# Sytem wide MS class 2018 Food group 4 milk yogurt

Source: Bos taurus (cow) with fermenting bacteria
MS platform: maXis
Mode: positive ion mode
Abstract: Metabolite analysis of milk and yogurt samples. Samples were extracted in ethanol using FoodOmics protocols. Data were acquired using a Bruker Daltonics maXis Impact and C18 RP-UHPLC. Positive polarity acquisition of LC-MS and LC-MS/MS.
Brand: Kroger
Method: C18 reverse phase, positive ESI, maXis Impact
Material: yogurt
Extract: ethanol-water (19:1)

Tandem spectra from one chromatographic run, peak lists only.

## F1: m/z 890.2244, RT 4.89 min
   Ion m/z    rel_int
  120.0827         10
  147.0794          8
  169.1360         10
  171.1154          8
  197.1309         14
  199.1125          8
  227.1057         25
  230.1162         14
  244.1337         46
  245.1337         14
  296.2019         19
  326.1761         25
  331.1663         15
  341.1875        100
  342.1885         26
  395.2361         10
  395.2712         14
  455.2739          8
  475.2300         37
  496.3149          8
  527.2877          9
  583.3354         38
  584.3398          9
  626.3609         15
  707.4208         16
  708.4204         10
  725.4288         32
  726.4291         13

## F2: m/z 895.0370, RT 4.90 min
   Ion m/z    rel_int
  169.1366         25
  171.1160         32
  197.1309         42
  199.1103         36
  227.1070         79
  230.1174         65
  296.2036         58
  298.1801         33
  300.1606         38
  326.1761         59
  328.1571         36
  331.1660         51
  341.1872         37
  342.1854         27
  395.2710         44
  397.2502         25
  455.2747         41
  475.2286         93
  527.2908         38
  583.3311        100
  584.3353         61
  608.3464         25
  626.3607         61
  707.4195         44
  708.4166         25
  725.4298         83
  726.4338         38
  895.0351         41

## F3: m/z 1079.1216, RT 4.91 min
   Ion m/z    rel_int
  211.1472         27
  230.1428         34
  231.1740         28
  258.1129         26
  327.1755         35
  355.1708         42
  357.1869         73
  367.1720         62
  375.1977         26
  385.1823         82
  441.3144         65
  483.2330         47
  495.2312         29
  513.2415         61
  612.2745         73
  624.2763         32
  642.2871        100
  643.2891         33
  730.9644         28
  731.4644         23
 1036.5941         29
 1037.1014         30
 1051.6028         73
 1052.1050         88
 1052.6050         60
 1053.1078         32
 1070.1127         31
 1079.1185         24

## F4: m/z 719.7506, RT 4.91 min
   Ion m/z    rel_int
   70.0680         25
   86.0983         49
  169.1364         32
  183.1525         51
  194.1205         25
  211.1482         25
  230.1419         55
  231.1745        100
  258.1134         21
  327.1767         66
  339.1758         31
  355.1714         57
  357.1876         88
  358.1901         23
  367.1702         62
  375.1956         40
  385.1830         78
  403.1929         25
  483.2343         34
  495.2295         27
  513.2412         44
  612.2760         54
  642.2883         66
  643.2867         24
  654.3826         23
  683.4080         25
  711.4045         41
  712.4088         24

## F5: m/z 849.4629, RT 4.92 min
   Ion m/z    rel_int
  104.0543          4
  110.0732          9
  120.0832         15
  126.0567          4
  147.0784          7
  183.1522          5
  195.1163          6
  200.1458          4
  223.1588          5
  244.1327         54
  245.1348         10
  251.1528          8
  278.1551         10
  296.1642          8
  341.1880        100
  342.1895         27
  343.1912          6
  347.1873          7
  365.1987         40
  366.2037         10
  367.2404          5
  377.2255          5
  393.2410          4
  395.2349         12
  478.2832         24
  479.2850          7
  488.2587          5
  526.2764          6

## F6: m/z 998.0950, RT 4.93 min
   Ion m/z    rel_int
  101.0729         14
  136.0781         17
  169.1364          9
  197.1320          9
  211.1479         13
  230.1173          9
  231.1745         12
  249.1638         25
  258.1130         36
  277.1591         19
  292.1345         14
  405.2201         54
  406.2229         12
  421.1794         14
  441.3148         26
  506.2698         10
  534.2651         49
  535.2675         16
  730.3884         12
  730.9645         15
  731.4659         13
  843.4749         17
  882.5096         15
  883.0115         15
  883.5119          9
  939.0541         11
  939.5540         13
  998.0945        100

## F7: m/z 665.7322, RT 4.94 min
   Ion m/z    rel_int
   70.0679         15
   86.0987         56
  101.0728         30
  118.0887         13
  136.0777        100
  169.1370         41
  181.1003         16
  183.1526         26
  197.1318         26
  211.1485         21
  230.1159         21
  231.1740         69
  240.1018         13
  241.0868         15
  249.1644         85
  250.1671         16
  258.1131         54
  277.1595         41
  292.1335         34
  310.2187         14
  338.1406         10
  355.1681         11
  405.2206         65
  406.2236         15
  421.1800         20
  510.8105         11
  534.2655         42
  535.2658         11

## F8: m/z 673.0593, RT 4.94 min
   Ion m/z    rel_int
   70.0675         14
   86.0980         24
  101.0730         10
  136.0779        100
  137.0804          9
  169.1358         20
  181.1012         11
  183.1508         14
  197.1310          7
  211.1470          9
  212.1055          6
  230.1169         16
  231.1755         20
  240.0985          7
  241.0864          8
  249.1642         61
  250.1685         10
  258.1143         15
  277.1588         21
  292.1344         24
  405.2217         20
  421.1865          6
  534.2701          8
  587.3512          7

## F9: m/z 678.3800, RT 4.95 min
   Ion m/z    rel_int
   84.0454          8
   86.0984         24
  101.0726         14
  110.0754         10
  120.0823         12
  136.0777        100
  137.0795         12
  181.1021          8
  197.1339          8
  199.1076         11
  227.1071          9
  230.1169         14
  244.1326         17
  249.1656         53
  250.1667          9
  258.1173          9
  277.1587         15
  292.1335         13
  341.1881         11
  365.2043         14
  478.2893          9
  522.2817          9
  531.5992          8
  563.9671          8
  601.3288         12
  621.3602         10
  652.3787          9
  678.3798         16

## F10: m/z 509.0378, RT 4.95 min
   Ion m/z    rel_int
   84.0463         10
   86.0976         10
  101.0735          5
  119.0514          7
  136.0777        100
  137.0823         11
  155.0827          7
  167.0840         12
  169.1369         22
  181.0995         11
  195.0832         12
  202.0894          5
  209.0980          7
  230.1176         12
  249.1648         23
  250.1678          8
  258.1140         14
  260.1447          9
  277.1584          7
  292.1314         15
  338.1407         16
  340.1555          6
  355.1688          7
  358.1986          6
  388.2087          6
  405.2188         13
  437.2321          6
  445.2388          9

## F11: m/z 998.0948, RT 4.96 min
   Ion m/z    rel_int
  101.0730         19
  136.0780         27
  169.1362         15
  183.1521         16
  197.1323         13
  211.1476         21
  230.1173         15
  231.1740         16
  249.1640         40
  258.1133         56
  277.1598         34
  292.1347         25
  324.2331         13
  405.2204         79
  406.2226         18
  421.1793         20
  441.3150         37
  506.2721         14
  534.2653         70
  535.2668         20
  730.3893         18
  730.9637         19
  731.4666         12
  843.4733         19
  882.5125         17
  883.0133         17
  939.5548         13
  998.0935        100

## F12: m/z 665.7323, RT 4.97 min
   Ion m/z    rel_int
   70.0672         14
   84.0461         12
   86.0982         51
  101.0735         26
  136.0777         79
  169.1355         45
  181.0999         20
  183.1518         20
  197.1325         24
  211.1470         16
  212.1027         10
  213.0921         12
  230.1189         28
  231.1739         48
  240.1035         13
  241.0853         11
  249.1632        100
  250.1679         17
  258.1139         43
  277.1599         48
  292.1331         35
  367.2421         12
  405.2213         56
  406.2229         16
  421.1788         17
  496.8120         10
  534.2632         32
  535.2632         13
